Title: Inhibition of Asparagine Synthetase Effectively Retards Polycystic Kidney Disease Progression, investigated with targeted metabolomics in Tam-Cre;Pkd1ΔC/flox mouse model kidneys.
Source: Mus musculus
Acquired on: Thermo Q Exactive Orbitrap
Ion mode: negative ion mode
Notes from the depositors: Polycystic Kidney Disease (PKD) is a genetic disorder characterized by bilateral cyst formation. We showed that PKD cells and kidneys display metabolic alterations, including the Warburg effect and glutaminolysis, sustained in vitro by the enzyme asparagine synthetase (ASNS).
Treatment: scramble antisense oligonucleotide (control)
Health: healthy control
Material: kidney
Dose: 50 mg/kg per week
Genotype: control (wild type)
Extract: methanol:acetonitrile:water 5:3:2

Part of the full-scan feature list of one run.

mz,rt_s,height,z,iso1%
318.957,35,1.0e5,-,-
289.033,35,3.7e5,-,-
214.072,35,1.6e5,-,-
99.045,35,1.1e5,-,-
168.991,35,9.3e4,-,-
103.004,35,3.7e5,-,-
99.009,35,3.0e5,-,-
300.049,35,2.3e5,-,-
395.064,35,2.3e5,-,-
275.114,35,1.4e5,-,-
283.914,35,1.3e5,-,-
455.060,35,1.1e5,-,-
232.976,36,6.7e5,-,-
282.916,36,6.3e5,-,-
425.081,36,5.1e5,-,-
333.059,36,4.0e5,-,-
648.199,36,3.9e5,-,-
367.065,36,3.5e5,-,-
279.567,36,3.4e5,-,-
421.005,36,3.0e5,-,-
284.912,36,3.0e5,-,-
243.027,36,2.9e5,-,-
401.109,36,2.7e5,-,-
365.049,36,2.7e5,-,-
402.918,36,2.0e5,-,-
340.918,36,1.9e5,-,-
253.050,36,1.9e5,-,-
319.567,36,1.8e5,-,-
201.052,36,1.5e5,-,-
450.996,36,1.4e5,-,-
458.074,36,1.4e5,-,-
289.115,36,1.4e5,-,-
271.105,36,1.2e5,-,-
178.905,36,1.0e5,-,-
286.909,36,9.1e4,-,-
166.015,36,8.8e4,-,-
176.056,36,7.2e5,-,-
267.072,36,7.1e5,-,-
216.981,36,6.9e5,-,-
131.035,36,6.9e5,-,-
110.985,36,6.7e5,-,-
387.117,36,6.6e5,-,-
560.140,36,4.3e5,1,30
203.067,36,4.3e5,-,-
355.088,36,4.3e5,-,-
239.034,36,3.6e5,-,-
258.038,36,3.4e5,-,-
454.076,36,3.4e5,-,-
325.078,36,3.1e5,-,-
322.045,36,3.1e5,-,-
230.007,36,3.0e5,-,-
318.060,36,2.8e5,-,-
293.028,36,2.6e5,-,-
288.109,36,2.5e5,-,-
266.005,36,2.3e5,-,-
244.976,36,2.3e5,-,-
382.100,36,2.3e5,-,-
163.025,36,2.3e5,-,-
185.057,36,2.2e5,-,-
381.013,36,2.2e5,-,-
233.078,36,2.1e5,-,-
309.088,36,1.8e5,-,-
255.051,36,1.8e5,-,-
389.094,36,1.7e5,-,-
233.103,36,1.7e5,-,-
129.039,36,1.7e5,-,-
292.924,36,1.7e5,-,-
260.089,36,1.7e5,-,-
585.077,36,1.7e5,-,-
317.110,36,1.5e5,-,-
219.978,36,1.3e5,-,-
304.044,36,1.3e5,-,-
219.062,36,1.2e5,-,-
533.106,36,1.1e5,-,-
339.920,36,1.0e5,-,-
315.081,36,9.5e4,-,-
396.115,36,7.0e5,-,-
391.109,36,4.4e5,-,-
384.037,36,4.0e5,-,-
291.012,36,3.3e5,-,-
399.095,36,3.3e5,-,-
80.975,36,2.9e5,-,-
376.101,36,2.4e5,-,-
72.993,36,2.4e5,-,-
204.004,36,2.3e5,-,-
191.056,36,2.1e5,-,-
297.005,36,1.9e5,-,-
290.099,36,1.9e5,-,-
625.690,36,1.9e5,-,-
112.040,36,1.7e5,-,-
261.029,36,1.6e5,-,-
640.140,36,1.5e5,-,-
341.072,36,1.4e5,-,-
337.055,36,1.4e5,-,-
309.047,36,1.4e5,-,-
164.840,36,1.3e5,-,-
275.125,36,1.3e5,-,-
559.178,36,1.1e5,-,-
98.974,36,9.7e4,-,-
523.999,36,7.9e4,-,-
321.050,36,7.0e5,-,-
208.986,36,6.6e5,-,-
88.040,36,6.4e5,-,-
523.077,36,5.7e5,-,-
445.017,36,5.1e5,-,-
231.992,36,5.1e5,-,-
113.024,36,4.9e5,-,-
262.057,36,4.1e5,-,-
244.999,36,4.0e5,-,-
233.047,36,4.0e5,-,-
174.017,36,3.7e5,-,-
212.023,36,3.3e5,-,-
259.013,36,3.1e5,-,-
241.012,36,3.0e5,-,-
180.059,36,2.7e5,-,-
241.060,36,2.7e5,-,-
327.087,36,2.5e5,-,-
572.080,36,2.0e5,-,-
319.034,36,2.0e5,-,-
369.067,36,2.0e5,-,-
162.843,36,2.0e5,-,-
214.036,36,1.9e5,-,-
360.070,36,1.5e5,-,-
311.062,36,1.4e5,-,-
162.041,36,1.4e5,-,-
213.077,36,1.2e5,-,-
233.042,36,1.2e5,-,-
248.060,36,1.2e5,-,-
242.991,37,6.5e5,-,-
211.001,37,6.1e5,-,-
226.996,37,6.0e5,-,-
766.108,37,5.9e5,-,-
131.046,37,5.7e5,-,-
152.996,37,5.2e5,-,-
329.112,37,4.2e5,-,-
158.046,37,3.7e5,-,-
835.285,37,2.8e5,-,-
274.104,37,2.7e5,-,-
159.066,37,2.7e5,-,-
126.987,37,2.6e5,-,-
126.020,37,2.5e5,-,-
210.983,37,2.4e5,-,-
451.110,37,2.2e5,-,-
273.042,37,2.2e5,-,-
178.844,37,2.2e5,-,-
478.090,37,2.0e5,-,-
284.045,37,2.0e5,-,-
95.002,37,1.9e5,-,-
150.890,37,1.7e5,-,-
290.088,37,1.7e5,-,-
207.051,37,1.6e5,-,-
185.013,37,1.5e5,-,-
92.928,37,1.5e5,-,-
251.052,37,1.3e5,-,-
274.003,37,1.3e5,-,-
144.030,37,7.1e5,-,-
432.075,37,6.9e5,-,-
287.052,37,5.9e5,-,-
593.144,37,5.7e5,-,-
237.989,37,5.4e5,-,-
654.124,37,5.1e5,-,-
152.002,37,5.0e5,-,-
587.119,37,3.2e5,-,-
180.842,37,2.9e5,-,-
249.055,37,2.9e5,-,-
142.999,37,2.9e5,-,-
175.989,37,2.8e5,-,-
203.093,37,2.7e5,-,-
388.001,37,2.6e5,-,-
345.088,37,2.5e5,-,-
105.019,37,2.5e5,-,-
282.065,37,2.4e5,-,-
530.106,37,2.4e5,-,-
747.268,37,2.0e5,-,-
216.088,37,1.9e5,-,-
114.020,37,1.9e5,-,-
244.988,37,1.9e5,-,-
182.013,37,1.7e5,-,-
163.840,37,1.6e5,-,-
294.029,37,1.6e5,-,-
228.994,37,1.5e5,-,-
339.093,37,1.3e5,-,-
215.067,37,1.3e5,-,-
252.055,37,1.3e5,-,-
222.044,37,1.1e5,-,-
302.055,37,1.1e5,-,-
278.088,37,1.1e5,-,-
447.096,37,7.1e5,-,-
307.074,37,7.1e5,-,-
228.088,37,6.5e5,-,-
280.036,37,5.7e5,-,-
272.089,37,5.4e5,-,-
116.035,37,4.8e5,-,-
796.227,37,4.8e5,-,-
190.072,37,4.5e5,-,-
630.162,37,4.2e5,-,-
281.031,37,4.0e5,-,-
288.066,37,3.7e5,-,-
302.136,37,3.3e5,-,-
386.003,37,2.5e5,-,-
322.071,37,2.4e5,-,-
254.078,37,2.4e5,-,-
359.055,37,2.0e5,-,-
169.062,37,2.0e5,-,-
646.696,37,2.0e5,-,-
192.034,37,1.7e5,-,-
669.135,37,1.6e5,-,-
401.101,37,1.6e5,-,-
171.041,37,6.9e5,-,-
126.965,37,5.8e5,-,-
221.067,37,5.1e5,-,-
133.051,37,4.8e5,-,-
335.079,37,4.6e5,-,-
111.020,37,3.8e5,-,-
153.869,37,3.4e5,-,-
328.059,37,3.2e5,-,-
288.120,37,3.1e5,-,-
137.892,37,2.8e5,-,-
217.083,37,2.7e5,-,-
441.106,37,2.4e5,-,-
155.866,37,2.0e5,-,-
331.042,37,1.9e5,-,-
221.046,37,1.5e5,-,-
147.959,37,1.4e5,-,-
73.791,37,1.4e5,-,-
256.094,37,9.1e4,-,-
74.025,38,6.7e5,-,-
444.074,38,4.9e5,-,-
159.030,38,4.4e5,-,-
204.088,38,3.9e5,-,-
473.102,38,3.5e5,-,-
477.125,38,3.4e5,-,-
568.091,38,3.3e5,-,-
474.105,38,2.7e5,-,-
203.997,38,1.7e5,-,-
274.987,38,1.6e5,-,-
342.050,38,1.5e5,-,-
255.981,38,1.5e5,-,-
133.992,38,1.4e5,-,-
277.002,38,3.9e5,-,-
363.079,38,3.1e5,-,-
340.067,38,2.8e5,-,-
120.997,38,1.5e5,-,-
260.000,38,1.1e5,-,-
359.157,38,1.1e5,-,-
66.010,38,8.2e4,-,-
260.125,38,4.8e5,-,-
231.099,38,4.2e5,-,-
217.119,38,4.0e5,-,-
495.101,38,3.9e5,-,-
203.104,38,3.7e5,-,-
141.017,38,2.7e5,-,-
234.976,38,2.7e5,-,-
320.075,38,2.3e5,-,-
293.055,38,1.9e5,-,-
217.003,38,1.5e5,-,-
365.157,38,1.3e5,-,-
221.060,38,1.2e5,-,-
397.115,39,5.1e5,-,-
294.069,39,4.8e5,-,-
269.088,39,4.7e5,-,-
432.088,39,3.1e5,-,-
354.072,39,2.8e5,-,-
274.141,39,2.1e5,-,-
177.077,39,2.0e5,-,-
686.263,39,1.9e5,-,-
277.033,39,1.7e5,-,-
522.130,39,1.5e5,-,-
229.083,39,1.3e5,-,-
157.123,39,8.8e4,-,-
307.115,39,3.8e5,-,-
359.098,39,3.4e5,-,-
561.112,39,2.9e5,-,-
596.166,39,2.8e5,-,-
382.093,39,2.2e5,-,-
411.075,39,1.7e5,-,-
432.129,39,1.5e5,-,-
385.140,39,1.5e5,-,-
222.062,39,1.3e5,-,-
213.017,39,1.2e5,-,-
65.015,39,1.2e5,-,-
221.984,39,1.1e5,-,-
102.020,39,1.0e5,-,-
178.018,39,6.9e5,-,-
230.103,39,6.4e5,-,-
756.154,39,6.3e5,-,-
888.243,39,6.3e5,-,-
237.040,39,6.1e5,-,-
361.138,39,6.1e5,-,-
121.030,39,6.0e5,-,-
365.115,39,5.6e5,-,-
347.053,39,5.4e5,-,-
559.204,39,5.1e5,-,-
721.100,39,5.1e5,-,-
596.085,39,5.1e5,-,-
355.067,39,4.7e5,-,-
171.103,39,4.1e5,-,-
256.050,39,4.1e5,-,-
320.092,39,3.6e5,-,-
125.005,39,2.8e5,-,-
208.028,39,2.7e5,-,-
173.046,39,2.6e5,-,-
299.102,39,2.6e5,-,-
305.034,39,2.5e5,-,-
86.025,39,2.4e5,-,-
790.230,39,2.2e5,-,-
721.181,39,2.1e5,-,-
69.009,39,1.9e5,-,-
318.096,39,1.9e5,-,-
323.146,39,1.7e5,-,-
158.939,39,1.6e5,-,-
501.047,39,1.6e5,-,-
93.973,39,1.6e5,-,-
665.215,39,1.5e5,-,-
109.041,39,1.4e5,-,-
121.992,39,1.3e5,-,-
394.112,39,1.2e5,-,-
374.037,39,1.0e5,-,-
143.071,39,8.2e4,-,-
222.044,39,6.7e5,-,-
155.046,39,6.2e5,-,-
375.154,39,6.1e5,-,-
125.007,39,6.0e5,-,-
526.119,39,4.9e5,-,-
79.957,39,4.9e5,-,-
201.088,39,4.8e5,-,-
284.099,39,4.0e5,-,-
127.051,39,3.9e5,-,-
370.129,39,3.6e5,-,-
288.076,39,3.5e5,-,-
271.004,39,2.6e5,-,-
72.009,39,2.5e5,-,-
206.049,39,2.2e5,-,-
97.041,39,2.2e5,-,-
99.020,39,2.0e5,-,-
278.981,39,2.0e5,-,-
480.184,39,1.7e5,-,-
178.072,39,1.6e5,-,-
143.035,40,6.5e5,-,-
285.113,40,6.1e5,-,-
628.176,40,5.8e5,-,-
219.045,40,5.1e5,-,-
220.119,40,4.8e5,-,-
98.025,40,4.6e5,-,-
410.128,40,4.2e5,-,-
299.136,40,3.9e5,-,-
164.039,40,3.1e5,-,-
423.030,40,2.7e5,-,-
264.109,40,1.7e5,-,-
92.025,40,1.1e5,-,-
91.004,40,1.1e5,-,-
311.110,40,1.1e5,-,-
125.036,40,1.0e5,-,-
193.071,40,6.4e5,-,-
131.035,40,3.4e5,-,-
364.092,40,3.2e5,-,-
187.061,40,3.2e5,-,-
278.070,40,2.7e5,-,-
93.021,40,1.5e5,-,-
167.046,40,7.1e5,-,-
149.046,40,5.7e5,-,-
165.076,40,4.7e5,-,-
563.183,40,3.5e5,-,-
102.056,40,3.1e5,-,-
354.140,40,2.5e5,-,-
236.078,40,1.2e5,-,-
203.104,40,7.2e5,-,-
307.151,40,5.3e5,-,-
241.108,40,3.5e5,-,-
266.071,40,2.8e5,-,-
215.093,41,7.2e5,-,-
117.056,41,7.1e5,-,-
239.115,41,6.7e5,-,-
209.067,41,6.7e5,-,-
217.119,41,6.6e5,-,-
350.109,41,5.5e5,-,-
324.073,41,5.2e5,-,-
168.078,41,4.5e5,-,-
244.119,41,4.0e5,-,-
240.124,41,3.9e5,-,-
292.086,41,3.7e5,-,-
229.108,41,2.8e5,-,-
137.036,41,7.3e5,-,-
121.030,41,6.5e5,-,-
163.061,41,6.4e5,-,-
85.030,41,6.2e5,-,-
233.078,41,5.8e5,-,-
312.095,41,5.8e5,-,-
184.059,41,5.5e5,-,-
310.151,41,5.1e5,-,-
176.002,41,4.8e5,-,-
157.087,41,3.8e5,-,-
145.014,41,3.0e5,-,-
83.014,41,2.9e5,-,-
153.031,41,2.8e5,-,-
297.119,41,2.6e5,-,-
259.119,41,2.4e5,-,-
160.040,41,2.4e5,-,-
87.045,41,1.7e5,-,-
220.083,41,6.8e5,-,-
